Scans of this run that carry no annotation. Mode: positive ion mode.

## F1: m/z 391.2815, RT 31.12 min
71.082	121
113.092	340
148.962	999
166.969	203
261.031	245
279.098	901
279.711	58
373.374	72

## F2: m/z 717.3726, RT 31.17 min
179.188	66
184.051	162
269.209	70
476.176	75
521.058	91
532.348	71
544.495	65
545.557	75
559.385	74
575.351	92
576.489	184
615.679	85
619.486	679
629.530	64
636.638	63
640.438	127
643.441	82
654.435	64
655.651	65
657.667	131
658.533	131
659.591	216
660.524	82
670.625	61
681.300	94
685.441	67
699.477	999
700.555	304

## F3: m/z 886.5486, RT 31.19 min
341.319	71
342.263	77
485.275	62
509.303	79
527.453	27
625.609	312
626.613	999
669.514	27
683.796	25
692.540	36
701.601	252
712.566	30
745.654	53
768.785	25
770.749	26
788.698	47
799.671	176
808.528	32
812.630	56
815.389	26
826.688	61
827.699	29
830.574	35
843.846	27
850.528	53
854.676	101
868.664	614
869.894	27

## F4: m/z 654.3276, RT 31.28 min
369.294	24
469.448	75
549.386	21
556.534	23
573.566	36
590.760	25
591.610	53
596.513	35
598.318	86
609.548	66
636.700	200
637.381	999
638.351	37

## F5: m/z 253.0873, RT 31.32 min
97.000	28
99.077	35
109.117	45
113.155	25
121.117	25
141.128	31
151.101	56
163.117	22
165.145	25
169.047	70
176.183	21
179.088	29
193.111	219
195.003	618
197.076	66
207.214	186
208.206	25
210.088	32
211.016	780
211.985	46
217.211	198
235.171	999

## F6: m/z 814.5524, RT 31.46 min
183.999	44
627.604	31
628.754	60
629.586	999
673.553	109
716.570	20
778.637	22
796.552	165

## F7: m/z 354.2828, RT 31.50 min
103.027	999
175.055	748
267.016	88
309.193	31
336.371	111
337.235	359

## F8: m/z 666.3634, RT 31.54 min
215.142	33
223.050	45
271.204	65
279.112	90
335.175	99
433.151	62
453.119	87
509.181	392
565.244	124
621.306	999

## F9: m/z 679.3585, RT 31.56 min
184.054	209
341.274	87
423.366	143
494.108	109
538.457	128
547.532	93
548.865	78
549.531	147
569.418	79
589.608	77
591.536	120
594.342	96
597.429	79
615.618	90
616.741	99
618.404	77
619.321	88
620.509	125
621.482	168
623.475	72
633.592	139
634.591	101
635.459	136
646.771	80
660.516	260
661.578	999
662.551	216
670.633	77

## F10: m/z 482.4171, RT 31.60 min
135.013	999
419.242	456
437.325	164
464.377	137
465.416	78

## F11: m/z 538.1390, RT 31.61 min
104.106	335
149.044	156
151.040	37
167.055	39
184.072	55
263.899	47
281.049	133
282.049	59
283.047	143
299.060	189
300.061	76
301.057	194
304.902	190
322.913	298
343.015	29
346.971	49
360.836	145
361.024	37
416.037	32
417.032	193
419.850	630
420.850	52
435.846	85
436.853	89
453.854	127
478.862	999
479.864	119
505.101	30

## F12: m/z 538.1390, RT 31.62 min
281.111	91
282.129	30
283.044	133
397.351	39
419.849	69
475.481	42
477.916	74
479.001	141
479.913	26
492.479	47
493.421	69
505.153	343
519.612	67
521.067	999
521.718	42

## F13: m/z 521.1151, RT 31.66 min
123.024	34
135.156	39
137.047	39
206.995	90
209.070	28
211.164	62
222.969	456
225.068	34
237.249	57
281.013	999
281.890	32
283.083	33
285.296	29
296.979	403
299.065	342
313.285	35
433.408	39
445.276	39
447.508	29
461.334	58
463.375	32
475.355	152
476.397	94
489.131	31
502.487	302
503.261	621
504.356	67
505.216	56

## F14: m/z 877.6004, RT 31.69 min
163.111	111
184.072	226
207.173	36
219.173	999
286.989	55
336.190	568
346.175	36
364.184	226
470.226	57
498.295	87
526.494	20
554.358	81
660.394	33

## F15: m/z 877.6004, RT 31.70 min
219.128	359
336.264	114
346.242	41
364.171	273
396.250	394
442.359	39
470.279	663
526.456	113
554.480	82
558.284	413
576.343	999
593.359	53
614.377	198
632.317	495
660.537	151
688.423	280
692.613	42
716.651	56
772.588	166
776.510	67
789.505	45
790.624	43
791.560	94
827.908	43
832.606	57
841.754	65
859.619	215
860.727	91

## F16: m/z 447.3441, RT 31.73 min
141.003	745
148.971	65
289.120	959
307.154	380
342.354	31
343.068	40
384.346	25
387.275	49
391.190	53
402.345	35
429.348	207
430.394	152
431.115	999
432.023	41

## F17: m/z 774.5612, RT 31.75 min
184.048	140
589.556	41
615.501	35
633.570	403
738.602	22
756.604	999
757.441	55

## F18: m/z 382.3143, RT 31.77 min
103.081	999
175.101	500
210.226	21
233.209	23
262.234	25
319.167	31
322.190	65
323.290	30
324.281	36
334.277	20
337.245	245
340.273	21
346.377	62
364.312	295
365.212	75

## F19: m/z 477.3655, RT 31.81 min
137.027	39
156.967	35
165.035	49
255.104	39
269.151	38
271.261	38
279.153	35
294.704	46
337.362	33
341.286	181
347.284	46
369.068	77
370.157	152
373.276	35
403.077	65
407.000	38
414.334	92
415.405	34
417.466	210
419.315	70
421.384	96
432.319	129
435.295	43
441.109	34
445.439	84
459.366	999
460.208	839
461.349	49

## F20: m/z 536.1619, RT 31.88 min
147.065	49
149.044	625
167.054	135
221.083	124
223.062	103
225.042	52
239.093	65
281.050	798
299.060	999
320.918	33
322.912	22
326.964	75
341.016	96
344.974	308
355.066	33
358.842	43
359.027	156
415.034	316
417.854	146
476.868	78

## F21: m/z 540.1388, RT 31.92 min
283.097	61
284.082	63
285.100	36
327.185	27
405.306	30
410.343	33
419.083	34
421.697	28
435.403	78
436.252	40
441.207	37
458.331	27
459.376	112
477.442	387
479.566	53
480.288	78
482.418	35
484.344	28
495.445	368
504.402	61
505.407	37
506.615	52
507.268	220
521.383	158
522.411	378
523.211	999
524.329	32
531.742	45

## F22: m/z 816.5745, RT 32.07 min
183.986	193
337.247	704
341.361	46
457.344	57
461.207	120
462.181	65
463.181	35
479.294	34
481.296	110
602.528	29
620.449	41
621.588	59
629.631	52
630.601	53
631.638	999
639.673	62
643.517	29
644.529	160
657.657	63
675.510	139
735.504	49
753.631	33
757.507	37
780.617	103
784.574	31
797.664	56
798.598	780
799.586	78

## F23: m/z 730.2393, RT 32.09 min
206.949	74
223.000	169
266.965	23
281.028	140
297.012	146
315.116	29
340.951	56
355.036	331
371.073	589
389.127	25
429.074	999
430.010	24
445.097	930
446.090	21
463.194	30
503.151	22
519.148	127
589.621	62
651.270	59
667.116	484
712.564	34

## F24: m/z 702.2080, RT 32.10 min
207.053	88
223.101	168
224.167	31
281.054	142
297.060	163
305.735	24
314.357	26
315.019	71
332.215	21
355.139	260
371.078	572
429.185	607
432.318	21
445.099	999
446.015	36
463.113	68
467.441	47
503.386	47
519.236	128
586.496	31
621.577	25
639.607	34
644.657	23
651.245	145
667.182	991
683.653	52
684.623	209
685.508	148

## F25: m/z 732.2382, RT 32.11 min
183.977	469
207.043	78
209.035	50
222.973	206
224.111	61
281.053	91
282.042	51
297.033	91
298.234	49
299.127	75
340.981	53
343.073	62
355.052	240
356.081	130
357.141	240
371.024	380
372.104	192
373.105	420
429.143	412
430.117	281
431.076	846
445.115	356
446.181	361
447.104	999
521.141	127
653.177	86
668.563	106
669.186	613

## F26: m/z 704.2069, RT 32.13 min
184.047	266
209.050	62
223.090	99
225.108	82
297.041	58
298.149	56
299.236	132
355.173	72
356.171	58
357.199	122
371.069	203
372.338	117
373.163	303
391.363	46
429.231	225
430.284	144
431.185	418
445.175	226
446.170	184
447.156	634
463.101	67
519.906	104
563.784	151
606.646	55
641.586	59
669.108	999
686.610	224
687.536	95

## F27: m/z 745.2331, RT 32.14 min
183.989	999
267.240	75
269.167	97
313.254	132
461.302	141
465.458	70
489.984	77
535.516	69
545.421	87
560.330	119
561.610	76
603.500	181
604.657	114
621.604	141
647.609	110
651.393	75
660.081	110
669.512	91
671.478	76
685.375	347
686.423	139
687.131	119
687.894	85
709.522	69
726.727	252
727.617	642
728.512	83
735.911	120

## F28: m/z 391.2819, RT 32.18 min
71.089	129
113.044	363
148.901	981
166.956	202
261.075	205
279.099	999
289.179	24
373.241	56

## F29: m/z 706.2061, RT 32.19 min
183.139	31
183.995	999
223.054	59
283.079	35
285.124	29
372.460	74
373.331	87
374.143	81
375.167	81
422.281	31
430.937	181
433.190	89
446.163	102
447.169	153
448.214	75
449.192	141
466.850	30
478.686	43
503.393	36
521.427	31
565.521	44
621.426	34
646.632	32
671.123	517
673.759	30
687.798	131
688.630	235
689.497	96

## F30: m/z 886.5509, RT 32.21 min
184.001	32
267.253	32
268.221	30
341.233	48
342.297	73
501.359	31
579.571	35
625.598	153
626.619	999
665.744	50
701.669	377
702.520	46
710.374	30
711.624	34
719.499	37
730.912	32
788.570	32
799.643	297
827.561	60
828.666	53
836.695	39
841.702	36
843.627	27
850.607	112
851.344	33
854.696	80
868.658	694
869.620	101

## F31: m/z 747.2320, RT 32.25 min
183.984	999
184.970	82
463.306	44
547.295	23
563.517	26
603.590	57
605.611	21
606.643	45
617.583	47
649.621	43
687.233	28
728.703	132
729.646	176
730.544	22

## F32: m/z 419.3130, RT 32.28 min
113.088	116
127.075	730
141.091	137
149.018	48
261.090	210
274.040	40
275.139	999
279.233	57
289.084	193
293.178	267
307.234	51

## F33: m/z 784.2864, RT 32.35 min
184.021	733
185.124	103
207.902	154
364.254	337
392.374	96
395.409	69
403.277	78
421.363	412
445.068	75
577.663	72
599.529	976
600.513	85
611.398	73
642.694	149
643.590	999
660.469	78
666.709	65
686.646	78
697.464	132
708.576	65
723.953	86
724.682	179
725.626	315
741.510	212
748.488	80
765.675	251
766.673	857
767.598	157

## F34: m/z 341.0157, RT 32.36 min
95.103	24
111.118	33
151.163	45
167.195	23
179.197	26
198.202	25
209.189	46
227.132	39
229.176	30
249.255	23
255.253	38
256.243	31
267.204	65
281.258	149
283.329	28
284.319	39
285.229	75
295.239	69
296.255	23
303.258	51
304.296	28
305.290	392
306.344	31
322.367	93
323.273	999
324.284	170
324.997	400
326.004	183

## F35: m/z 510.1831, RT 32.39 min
237.053	130
238.054	59
239.046	117
460.264	41
461.152	999

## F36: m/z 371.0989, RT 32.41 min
116.967	142
118.983	20
159.014	25
192.896	22
195.035	999
268.948	81
285.008	107
310.995	100
329.006	109
353.042	41
355.068	116

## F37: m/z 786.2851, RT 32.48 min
184.024	263
184.966	28
208.112	55
364.275	35
409.238	36
421.298	33
423.282	50
601.549	999
627.937	36
633.481	37
644.663	91
645.678	188
661.576	59
662.599	66
685.113	33
687.603	55
699.576	66
705.602	28
706.605	29
708.621	32
723.592	44
725.717	63
726.531	51
727.463	105
728.526	51
754.595	53
767.680	93
768.570	306

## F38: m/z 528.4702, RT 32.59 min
122.083	83
139.098	84
146.032	82
167.132	104
195.068	89
262.136	73
337.286	74
353.301	207
369.116	80
387.452	217
407.423	127
411.342	162
412.088	72
423.422	163
424.783	88
441.461	88
447.430	292
464.539	151
465.428	803
467.468	74
468.439	116
470.464	498
482.405	92
483.371	800
493.425	173
510.452	999
511.430	809
519.452	205

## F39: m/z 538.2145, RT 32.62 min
104.106	251
149.044	290
151.041	82
167.053	49
221.082	48
263.899	117
281.049	241
282.049	117
283.046	207
299.060	275
300.061	101
301.057	365
304.902	226
322.912	348
345.975	48
346.970	76
360.836	294
361.028	48
394.844	64
397.365	56
417.033	306
419.850	999
420.851	106
435.846	107
436.852	104
453.852	136
478.862	919
479.865	104

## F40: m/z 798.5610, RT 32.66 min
183.985	100
435.341	23
613.551	77
639.597	53
657.542	160
738.851	32
739.580	107
755.556	49
762.584	26
780.537	999
781.615	41

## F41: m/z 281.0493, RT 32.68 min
105.072	23
111.044	29
113.148	45
123.066	42
135.110	38
139.164	38
149.094	35
151.187	68
154.175	26
155.113	26
165.141	58
171.138	24
183.115	49
193.068	46
197.176	43
204.125	48
206.117	38
207.126	74
209.220	48
221.162	105
223.131	43
235.259	112
239.197	72
245.255	261
251.192	30
253.233	37
263.159	999
264.161	127

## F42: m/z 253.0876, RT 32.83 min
109.039	34
113.083	38
123.042	33
125.162	30
127.140	30
137.124	38
139.149	48
151.098	44
169.048	94
171.124	23
177.086	36
189.183	37
193.054	194
194.972	535
197.103	28
199.186	22
207.170	155
210.932	879
217.173	205
225.195	52
235.106	999
236.150	31

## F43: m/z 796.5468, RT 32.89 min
183.966	589
496.377	28
611.608	23
613.574	66
655.535	278
733.738	20
736.715	24
737.547	999
738.501	48
753.666	84
760.648	33
778.576	330
779.521	44

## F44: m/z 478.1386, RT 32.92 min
121.092	29
123.048	26
127.096	44
141.071	29
155.136	24
193.133	31
195.054	30
243.173	22
263.161	25
348.204	45
371.100	79
373.232	29
381.179	70
390.328	39
404.282	32
415.342	122
417.805	57
419.505	49
420.329	31
422.270	23
429.149	105
433.315	999
442.124	35
442.730	30
445.201	29
459.558	129
460.671	530
461.302	533

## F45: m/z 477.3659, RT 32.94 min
195.112	56
221.139	73
224.859	44
251.180	46
275.286	48
291.335	63
295.138	72
341.316	232
365.222	93
367.383	45
370.139	260
377.170	79
389.344	76
391.938	102
400.771	60
403.364	154
414.260	102
419.402	121
421.283	153
431.452	156
432.387	686
433.073	53
441.512	122
444.219	55
445.421	162
459.396	982
460.206	999
468.782	77

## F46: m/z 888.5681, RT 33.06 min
466.293	84
485.248	126
487.224	132
509.413	187
511.389	155
605.541	78
618.082	171
620.621	76
622.470	131
671.677	421
681.646	76
685.621	91
703.677	999
747.658	259
772.887	87
790.675	155
798.882	110
801.655	411
803.579	129
814.554	178
828.724	289
829.659	447
830.612	188
852.750	139
856.549	459
859.042	97
870.495	899
871.589	242

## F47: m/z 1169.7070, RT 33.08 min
442.159	170
549.020	195
631.510	184
646.183	175
795.413	223
801.779	308
841.577	190
843.376	290
852.105	176
886.445	190
909.860	304
973.639	228
995.223	204
1008.037	200
1048.686	274
1070.167	173
1084.883	279
1085.636	221
1095.803	481
1109.333	220
1110.769	218
1112.166	360
1124.474	416
1134.164	228
1138.042	177
1151.181	212
1152.011	999
1152.775	197

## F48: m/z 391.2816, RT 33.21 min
113.108	363
149.032	997
167.017	199
233.083	21
261.095	230
279.155	999
280.074	30
373.360	62

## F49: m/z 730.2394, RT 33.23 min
183.985	164
207.022	67
223.034	102
264.249	20
267.018	30
280.997	132
297.055	113
315.128	24
341.062	58
355.024	330
367.413	27
371.024	523
429.072	782
445.106	822
463.064	31
519.172	53
545.501	102
579.794	20
589.533	999
590.894	35
632.665	27
651.183	81
667.080	343
670.513	54
687.542	21
712.603	158

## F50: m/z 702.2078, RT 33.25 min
184.140	226
281.076	186
297.137	108
307.288	103
341.211	203
355.046	157
371.058	656
429.148	197
445.155	688
463.117	116
503.314	278
517.438	331
561.521	573
562.542	101
603.524	158
604.505	345
607.599	105
638.974	221
639.577	190
642.680	402
644.465	388
645.951	216
658.516	147
666.647	123
667.328	430
683.724	297
684.574	999
685.617	296

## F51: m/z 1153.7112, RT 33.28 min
265.204	180
503.423	145
504.662	199
520.635	272
521.704	138
522.415	112
564.095	83
671.488	85
682.592	122
683.858	185
684.635	259
729.646	115
789.443	85
845.710	677
846.701	999
899.705	87
901.621	89
958.882	115
963.591	87
981.700	114
1000.136	115
1017.703	84
1038.019	105
1069.689	119
1075.829	83
1077.792	81
1110.640	88
1136.011	349

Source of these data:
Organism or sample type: Mus musculus
MS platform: LTQ Orbitrap Velos Pro
Preparation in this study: Lung homogenized in ammonium bicarbonate; MPLEx chloroform/methanol extraction, lipid (organic) phase analysed by LC-MS/MS on LTQ Orbitrap Velos Pro, positive mode.
Study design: Lipidomics of mouse lung after infection with wild-type or mutant H7N9 influenza virus, compared with mock inoculation. Lungs were collected at 1, 2, 4 and 7 days after infection with about 5 biological replicates per group.
Method: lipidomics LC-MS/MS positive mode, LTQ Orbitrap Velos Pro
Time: 7 days
Material: lung
Data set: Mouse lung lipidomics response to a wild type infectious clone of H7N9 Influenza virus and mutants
